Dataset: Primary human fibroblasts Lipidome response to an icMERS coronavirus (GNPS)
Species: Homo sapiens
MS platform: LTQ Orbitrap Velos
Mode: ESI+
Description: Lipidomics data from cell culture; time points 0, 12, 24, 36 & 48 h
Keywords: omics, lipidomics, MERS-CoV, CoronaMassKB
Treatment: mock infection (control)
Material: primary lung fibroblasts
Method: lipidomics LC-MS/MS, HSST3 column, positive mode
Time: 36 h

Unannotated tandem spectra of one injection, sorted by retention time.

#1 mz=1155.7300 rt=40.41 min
(472.326, 71) (521.639, 29) (714.627, 35) (738.249, 64) (741.585, 31) (761.799, 41) (815.701, 44) (858.794, 31) (895.882, 49) (967.607, 30) (1009.458, 68) (1013.745, 64) (1015.888, 54) (1054.819, 48) (1068.904, 36) (1079.162, 33) (1081.256, 37) (1093.599, 40) (1098.037, 100) (1119.913, 79) (1138.358, 54) (1139.220, 55)

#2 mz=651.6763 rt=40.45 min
(149.982, 7) (158.945, 4) (184.073, 43) (185.077, 7) (232.245, 6) (246.800, 5) (326.341, 100) (339.653, 5) (363.170, 5) (426.215, 6) (539.256, 21) (595.317, 13) (643.045, 7)

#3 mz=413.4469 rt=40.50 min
(129.137, 5) (255.246, 24) (267.193, 5) (269.246, 19) (273.287, 9) (287.290, 6) (297.304, 6) (301.221, 29) (313.157, 7) (325.116, 9) (326.297, 7) (329.337, 5) (339.317, 9) (353.319, 30) (355.302, 12) (357.327, 12) (358.403, 13) (366.368, 38) (367.365, 9) (377.251, 8) (395.313, 100) (396.384, 20)

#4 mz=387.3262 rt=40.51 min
(173.093, 11) (201.076, 100) (219.092, 12) (243.158, 8) (331.191, 5) (369.392, 9) (370.348, 4)

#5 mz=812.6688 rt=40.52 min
(95.085, 5) (110.021, 9) (120.966, 36) (184.073, 44) (207.998, 100) (475.349, 40) (569.500, 37) (605.548, 15)

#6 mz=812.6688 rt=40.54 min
(208.048, 13) (326.375, 43) (431.456, 11) (486.719, 7) (487.420, 100) (605.738, 15) (627.658, 38) (714.720, 9) (725.689, 23) (753.752, 4) (794.629, 6)

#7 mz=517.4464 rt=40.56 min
(363.383, 14) (405.367, 100) (499.505, 4) (502.501, 12)

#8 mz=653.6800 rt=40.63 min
(255.175, 6) (283.284, 4) (326.360, 51) (327.343, 100) (328.320, 56) (593.636, 4) (595.364, 6) (621.584, 6) (635.557, 8) (636.533, 7)

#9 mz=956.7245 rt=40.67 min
(227.157, 65) (227.933, 5) (255.222, 100) (271.190, 4) (299.253, 5) (359.310, 5) (387.343, 4) (939.089, 5) (939.853, 11)

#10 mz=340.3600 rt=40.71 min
(97.078, 6) (111.115, 5) (266.275, 6) (267.295, 28) (268.265, 100) (280.139, 5) (284.282, 53) (304.278, 4) (305.340, 11) (311.357, 11) (322.293, 17) (323.344, 25)

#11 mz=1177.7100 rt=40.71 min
(884.607, 16) (885.610, 41) (886.612, 100) (1133.718, 11) (1177.708, 9)

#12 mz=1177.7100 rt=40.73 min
(884.803, 15) (885.766, 44) (886.743, 100) (1159.860, 6)

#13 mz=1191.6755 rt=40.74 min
(170.996, 6) (261.028, 100) (279.038, 31) (321.049, 16) (380.246, 15) (542.299, 67) (884.604, 63) (900.579, 86) (1147.690, 13) (1191.677, 16)

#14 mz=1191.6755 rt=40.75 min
(542.341, 19) (780.625, 6) (882.723, 5) (884.731, 34) (900.698, 100) (1173.797, 13)

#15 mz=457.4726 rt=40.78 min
(217.179, 6) (219.179, 10) (247.143, 9) (325.390, 15) (327.349, 7) (331.235, 7) (357.365, 6) (373.219, 15) (383.374, 6) (385.317, 6) (397.430, 22) (399.372, 12) (400.765, 11) (401.409, 70) (402.334, 14) (411.498, 12) (413.336, 8) (422.393, 7) (425.381, 7) (439.518, 100) (440.464, 32) (441.224, 6)

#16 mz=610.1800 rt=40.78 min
(149.045, 23) (167.055, 7) (221.084, 33) (225.042, 4) (239.094, 21) (266.999, 6) (281.051, 16) (285.009, 46) (299.061, 29) (344.976, 8) (355.069, 100) (400.984, 15) (415.036, 10) (418.995, 11)

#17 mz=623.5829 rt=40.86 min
(286.200, 100) (337.314, 28) (339.291, 11) (396.417, 5) (547.628, 43) (563.563, 6) (565.398, 4) (567.468, 13) (605.488, 18) (606.521, 4)

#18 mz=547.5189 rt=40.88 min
(210.181, 100) (210.796, 9) (227.213, 31) (512.621, 5) (529.568, 10) (530.608, 94)

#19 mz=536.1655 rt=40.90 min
(149.045, 49) (167.055, 15) (221.084, 10) (223.063, 10) (239.094, 7) (281.051, 58) (299.061, 100) (326.965, 4) (341.017, 9) (344.976, 20) (359.028, 15) (415.036, 45)

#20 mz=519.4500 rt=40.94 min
(363.362, 5) (364.392, 16) (365.413, 12) (405.415, 14) (406.402, 82) (407.408, 100) (446.464, 5) (447.454, 6) (501.517, 17) (503.517, 12) (504.529, 16)

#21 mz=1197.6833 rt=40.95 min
(132.987, 6) (336.066, 100) (884.605, 44) (1179.671, 8) (1197.683, 11)

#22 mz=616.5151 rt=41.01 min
(93.863, 6) (106.884, 7) (123.117, 29) (124.120, 11) (130.929, 6) (133.085, 7) (141.127, 20) (142.132, 8) (183.079, 6) (193.835, 5) (214.160, 6) (279.000, 8) (284.096, 6) (314.086, 19) (363.171, 17) (364.176, 20) (390.704, 6) (447.947, 7) (557.359, 10) (558.462, 100) (574.627, 6)

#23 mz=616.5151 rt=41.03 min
(141.118, 9) (358.169, 9) (420.256, 12) (476.346, 39) (503.479, 16) (528.529, 11) (529.559, 8) (530.490, 8) (540.448, 9) (556.772, 17) (557.647, 10) (558.462, 66) (559.607, 12) (560.531, 8) (570.631, 9) (572.399, 8) (580.585, 10) (581.488, 17) (598.529, 100) (599.565, 33) (600.684, 10) (607.732, 29)

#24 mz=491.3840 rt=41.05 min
(151.137, 4) (210.189, 9) (333.381, 4) (378.383, 5) (379.406, 5) (403.427, 5) (417.447, 7) (431.448, 13) (433.513, 23) (434.428, 7) (435.440, 23) (445.417, 6) (455.476, 17) (472.870, 7) (473.502, 100) (474.355, 13) (475.332, 5) (482.989, 4)

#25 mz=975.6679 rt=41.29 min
(692.960, 23) (706.525, 28) (714.558, 34) (760.838, 34) (791.429, 24) (825.380, 23) (839.532, 37) (845.652, 38) (877.633, 33) (889.856, 25) (890.624, 42) (891.707, 49) (923.040, 44) (939.776, 22) (947.647, 27) (948.913, 31) (957.194, 52) (957.987, 100) (958.978, 38) (959.631, 24) (966.439, 56) (967.868, 48)

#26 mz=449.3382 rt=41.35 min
(323.339, 4) (361.290, 5) (375.274, 6) (389.357, 6) (391.462, 14) (393.371, 14) (405.487, 4) (413.472, 11) (431.409, 100) (432.443, 7) (433.238, 9)

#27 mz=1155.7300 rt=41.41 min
(479.752, 32) (613.158, 23) (669.932, 44) (753.050, 17) (785.354, 15) (852.442, 57) (862.717, 31) (907.785, 15) (938.700, 48) (967.347, 71) (993.984, 30) (1007.689, 39) (1011.940, 25) (1024.092, 41) (1031.872, 19) (1068.838, 21) (1070.814, 19) (1082.140, 23) (1107.627, 67) (1119.989, 34) (1124.338, 100) (1137.970, 95)

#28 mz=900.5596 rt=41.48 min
(106.885, 12) (167.039, 13) (184.073, 100) (219.173, 33) (280.080, 12) (309.276, 14) (309.301, 12) (364.418, 13) (421.890, 14) (427.347, 11) (442.717, 12) (463.331, 15) (516.012, 14) (675.903, 12) (680.274, 12) (813.488, 13)

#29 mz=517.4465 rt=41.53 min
(363.355, 18) (405.366, 100) (406.098, 4) (445.487, 5) (502.500, 14)

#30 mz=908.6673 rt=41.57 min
(227.168, 75) (255.200, 100) (515.478, 5) (890.796, 7) (891.819, 27)
